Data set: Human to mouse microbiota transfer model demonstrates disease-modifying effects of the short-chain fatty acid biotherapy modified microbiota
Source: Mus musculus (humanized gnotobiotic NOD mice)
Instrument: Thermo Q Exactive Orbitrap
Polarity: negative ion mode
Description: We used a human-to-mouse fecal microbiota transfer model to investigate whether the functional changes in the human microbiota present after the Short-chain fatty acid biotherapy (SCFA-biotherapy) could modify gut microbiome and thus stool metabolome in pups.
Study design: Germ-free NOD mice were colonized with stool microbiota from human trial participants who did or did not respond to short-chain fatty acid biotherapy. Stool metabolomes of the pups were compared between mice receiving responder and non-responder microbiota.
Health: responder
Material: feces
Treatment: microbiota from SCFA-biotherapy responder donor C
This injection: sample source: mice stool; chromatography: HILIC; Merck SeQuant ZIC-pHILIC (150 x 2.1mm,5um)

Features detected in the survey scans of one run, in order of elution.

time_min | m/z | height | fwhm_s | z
3.14 | 464.2921 | 3.9e5 | 7 | -
3.16 | 567.3563 | 5.5e5 | 6 | -
3.18 | 593.4771 | 2.8e6 | 13 | -
3.18 | 505.2982 | 1.6e6 | 9 | -
3.18 | 573.4511 | 1.2e6 | 12 | -
3.18 | 548.3057 | 7.2e5 | 3 | -
3.18 | 521.3264 | 4.6e5 | 6 | -
3.19 | 567.4606 | 2.9e6 | 15 | -
3.19 | 582.3449 | 1.3e6 | 5 | -
3.19 | 583.4570 | 1.0e6 | 6 | -
3.21 | 549.3191 | 2.7e6 | 16 | -
3.21 | 339.1993 | 1.1e6 | 5 | -
3.21 | 481.3322 | 9.4e5 | 10 | -
3.21 | 480.2845 | 7.4e5 | 6 | -
3.22 | 566.4783 | 2.1e6 | 14 | -
3.22 | 429.3728 | 1.6e6 | 7 | -
3.22 | 294.2197 | 9.9e5 | 4 | -
3.24 | 495.3476 | 2.0e6 | 10 | -
3.25 | 286.2225 | 2.0e6 | 6 | -
3.27 | 94.9804 | 1.4e6 | 12 | -
3.30 | 495.2734 | 2.6e6 | 8 | -
3.30 | 325.1839 | 2.3e6 | 9 | -
3.31 | 366.2727 | 2.7e6 | 7 | -
3.33 | 445.3315 | 3.0e6 | 13 | -
3.33 | 311.1682 | 2.5e6 | 12 | -
3.60 | 235.1702 | 2.8e6 | 18 | -
3.61 | 563.5009 | 2.7e6 | 30 | -
3.61 | 486.2572 | 2.7e6 | 23 | -
3.61 | 241.1833 | 2.6e6 | 7 | -
3.63 | 327.2487 | 2.2e6 | 34 | -
3.66 | 226.1118 | 2.3e6 | 9 | -
3.67 | 489.2783 | 3.0e6 | 6 | -
3.67 | 567.4611 | 2.8e6 | 9 | -
3.67 | 321.2068 | 2.5e6 | 11 | -
3.67 | 229.2069 | 2.3e6 | 7 | -
3.67 | 502.1755 | 1.7e6 | 5 | -
3.69 | 401.2686 | 2.6e6 | 10 | -
3.69 | 355.2849 | 2.5e6 | 5 | -
3.70 | 92.0649 | 2.0e6 | 13 | -
3.75 | 281.2067 | 2.2e6 | 8 | -
3.75 | 491.3179 | 1.9e6 | 14 | -
3.77 | 323.2221 | 2.6e6 | 17 | -
3.77 | 282.2073 | 2.3e6 | 5 | -
3.78 | 261.1783 | 2.1e6 | 4 | -
3.78 | 279.6144 | 2.1e6 | 6 | -
3.80 | 219.1751 | 2.8e6 | 14 | -
3.80 | 554.3166 | 2.8e6 | 22 | -
3.80 | 269.1756 | 2.5e6 | 23 | -
3.81 | 247.1623 | 2.6e6 | 14 | -
3.81 | 524.3002 | 2.4e6 | 5 | -
3.83 | 571.2867 | 3.0e6 | 18 | -
3.83 | 460.2425 | 2.4e6 | 14 | -
3.84 | 92.0657 | 1.8e6 | 48 | -
3.84 | 321.2791 | 1.7e6 | 12 | -
3.86 | 325.2017 | 2.8e6 | 56 | -
3.86 | 349.6922 | 1.8e6 | 13 | -
3.89 | 335.1856 | 2.0e6 | 10 | -
3.89 | 445.3318 | 1.8e6 | 8 | -
3.89 | 226.1113 | 1.6e6 | 5 | -
3.92 | 532.3008 | 2.7e6 | 14 | -
3.92 | 332.2673 | 2.4e6 | 8 | -
3.92 | 486.1819 | 2.3e6 | 21 | -
3.92 | 361.1502 | 2.2e6 | 12 | -
3.92 | 200.1733 | 1.7e6 | 15 | -
3.93 | 484.3156 | 3.0e6 | 38 | -
3.95 | 355.2849 | 2.2e6 | 11 | -
3.96 | 281.2067 | 2.2e6 | 6 | -
3.98 | 398.1626 | 2.0e6 | 17 | -
3.98 | 552.3359 | 1.4e6 | 7 | -
3.99 | 377.2326 | 2.5e6 | 5 | -
3.99 | 281.2990 | 2.3e6 | 6 | -
3.99 | 560.4745 | 2.2e6 | 5 | -
3.99 | 325.2380 | 1.5e6 | 5 | -
3.99 | 472.3511 | 1.4e6 | 9 | -
4.01 | 305.1058 | 2.3e6 | 14 | -
4.01 | 468.2369 | 2.0e6 | 26 | -
4.01 | 199.1337 | 1.8e6 | 12 | -
4.02 | 316.6322 | 2.5e6 | 11 | -
4.02 | 255.2601 | 2.3e6 | 10 | -
4.02 | 595.4931 | 1.8e6 | 10 | -
4.04 | 410.1638 | 2.8e6 | 50 | -
4.04 | 359.2805 | 2.1e6 | 10 | -
4.04 | 447.3470 | 1.8e6 | 27 | -
4.05 | 582.3402 | 2.7e6 | 24 | -
4.07 | 510.2889 | 2.4e6 | 22 | -
4.07 | 445.3319 | 2.1e6 | 12 | -
4.07 | 361.1798 | 2.0e6 | 16 | -
4.07 | 401.2684 | 1.6e6 | 11 | -
4.07 | 263.1301 | 1.6e6 | 7 | -
4.08 | 275.2015 | 2.6e6 | 9 | -
4.08 | 483.2749 | 2.1e6 | 12 | -
4.08 | 332.2516 | 2.0e6 | 5 | -
4.10 | 330.2354 | 2.8e6 | 22 | -
4.10 | 342.2646 | 2.4e6 | 22 | -
4.10 | 373.2377 | 1.8e6 | 9 | -
4.11 | 289.6294 | 2.7e6 | 12 | -
4.11 | 302.5989 | 2.0e6 | 7 | -
4.13 | 375.1836 | 2.9e6 | 26 | -
4.13 | 327.2479 | 1.0e6 | 19 | -
4.14 | 449.3263 | 2.3e6 | 33 | -
4.14 | 272.2312 | 2.0e6 | 19 | -
4.14 | 200.1735 | 1.9e6 | 5 | -
4.14 | 265.1453 | 1.7e6 | 14 | -
4.16 | 279.6141 | 2.3e6 | 26 | -
4.16 | 415.2797 | 1.8e6 | 9 | -
4.17 | 433.3315 | 2.8e6 | 60 | -
4.17 | 440.2674 | 2.4e6 | 36 | -
4.17 | 225.1854 | 2.0e6 | 36 | -
4.17 | 370.1690 | 1.9e6 | 9 | -
4.17 | 504.3405 | 1.5e6 | 12 | -
4.17 | 183.1023 | 1.5e6 | 8 | -
4.19 | 560.4761 | 2.4e6 | 5 | -
4.19 | 471.3122 | 1.8e6 | 9 | -
4.20 | 408.1484 | 2.5e6 | 20 | -
4.20 | 476.2401 | 2.0e6 | 26 | -
4.22 | 425.2503 | 2.9e6 | 40 | -
4.22 | 281.2988 | 2.7e6 | 9 | -
4.22 | 518.3196 | 2.7e6 | 11 | -
4.22 | 297.0402 | 2.0e6 | 53 | -
4.22 | 404.2726 | 1.9e6 | 10 | -
4.22 | 241.1833 | 1.8e6 | 7 | -
4.22 | 394.1946 | 1.6e6 | 14 | -
4.22 | 454.2835 | 1.5e6 | 12 | -
4.23 | 304.1170 | 1.7e6 | 10 | -
4.23 | 571.2861 | 1.7e6 | 16 | -
4.25 | 413.1819 | 1.8e6 | 25 | -
4.25 | 594.3356 | 1.8e6 | 21 | -
4.25 | 473.3294 | 1.6e6 | 20 | -
4.25 | 225.1604 | 1.2e6 | 24 | -
4.25 | 278.1806 | 1.2e6 | 12 | -
4.26 | 277.1560 | 2.6e6 | 11 | -
4.26 | 422.2666 | 1.9e6 | 23 | -
4.28 | 466.3068 | 2.9e6 | 5 | -
4.28 | 241.1768 | 2.3e6 | 8 | -
4.28 | 269.1756 | 1.9e6 | 10 | -
4.28 | 241.2499 | 1.8e6 | 6 | -
4.28 | 379.1407 | 1.8e6 | 16 | -
4.28 | 294.2159 | 1.3e6 | 5 | -
4.29 | 349.6915 | 1.2e6 | 8 | -
4.31 | 285.2068 | 2.1e6 | 39 | -
4.31 | 411.1604 | 1.4e6 | 5 | -
4.31 | 311.1864 | 1.4e6 | 8 | -
4.31 | 187.0966 | 1.3e6 | 11 | -
4.32 | 355.2849 | 2.0e6 | 33 | -
4.32 | 381.1556 | 1.7e6 | 6 | -
4.32 | 553.3206 | 1.5e6 | 9 | -
4.34 | 327.2530 | 1.7e6 | 19 | -
4.34 | 277.2329 | 1.6e6 | 20 | -
4.34 | 477.3052 | 1.6e6 | 8 | -
4.34 | 305.1755 | 1.5e6 | 5 | -
4.34 | 460.2435 | 1.2e6 | 13 | -
4.35 | 650.3474 | 2.6e6 | 16 | -
4.35 | 275.2017 | 2.3e6 | 16 | -
4.35 | 300.1399 | 2.3e6 | 6 | -
4.35 | 487.2264 | 2.2e6 | 10 | -
4.35 | 455.3524 | 2.1e6 | 15 | -
4.35 | 359.2798 | 2.1e6 | 23 | -
4.35 | 303.0902 | 1.2e6 | 5 | -
4.37 | 554.3152 | 2.2e6 | 12 | -
4.37 | 377.2325 | 1.6e6 | 19 | -
4.38 | 281.2807 | 2.3e6 | 7 | -
4.38 | 490.3605 | 2.2e6 | 30 | -
4.38 | 532.3012 | 1.6e6 | 9 | -
4.38 | 371.2431 | 1.6e6 | 14 | -
4.40 | 512.3327 | 2.2e6 | 24 | -
4.40 | 375.2742 | 2.0e6 | 25 | -
4.40 | 475.2560 | 1.7e6 | 25 | -
4.40 | 281.2067 | 1.3e6 | 7 | -
4.41 | 487.3063 | 1.6e6 | 21 | -
4.41 | 436.2818 | 1.5e6 | 19 | -
4.41 | 370.1687 | 1.4e6 | 24 | -
4.41 | 477.3575 | 1.2e6 | 7 | -
4.43 | 279.1732 | 2.3e6 | 7 | -
4.43 | 285.1475 | 1.5e6 | 10 | -
4.43 | 408.2079 | 1.3e6 | 21 | -
4.43 | 444.2111 | 1.2e6 | 10 | -
4.43 | 265.1440 | 1.1e6 | 7 | -
4.44 | 297.1680 | 2.2e6 | 29 | -
4.44 | 501.3565 | 1.6e6 | 9 | -
4.44 | 393.1560 | 1.3e6 | 9 | -
4.46 | 795.4512 | 2.3e6 | 23 | -
4.46 | 304.1172 | 1.9e6 | 8 | -
4.46 | 592.3212 | 1.8e6 | 20 | -
4.46 | 200.1736 | 1.4e6 | 8 | -
4.46 | 461.3626 | 1.1e6 | 5 | -
4.46 | 289.1117 | 1.1e6 | 9 | -
4.47 | 305.1756 | 2.1e6 | 7 | -
4.47 | 605.4044 | 1.5e6 | 17 | -
4.47 | 158.1266 | 1.4e6 | 14 | -
4.47 | 503.2510 | 1.3e6 | 6 | -
4.47 | 447.3466 | 1.2e6 | 11 | -
4.47 | 360.1527 | 1.1e6 | 7 | -
4.49 | 520.3309 | 2.4e6 | 22 | -
4.49 | 589.3008 | 1.7e6 | 15 | -
4.49 | 272.0934 | 1.4e6 | 16 | -
4.49 | 179.5925 | 1.3e6 | 6 | -
4.49 | 303.2161 | 1.2e6 | 5 | -
4.50 | 373.2589 | 2.9e6 | 28 | -
4.50 | 475.3706 | 2.6e6 | 22 | -
4.50 | 155.6093 | 1.9e6 | 17 | -
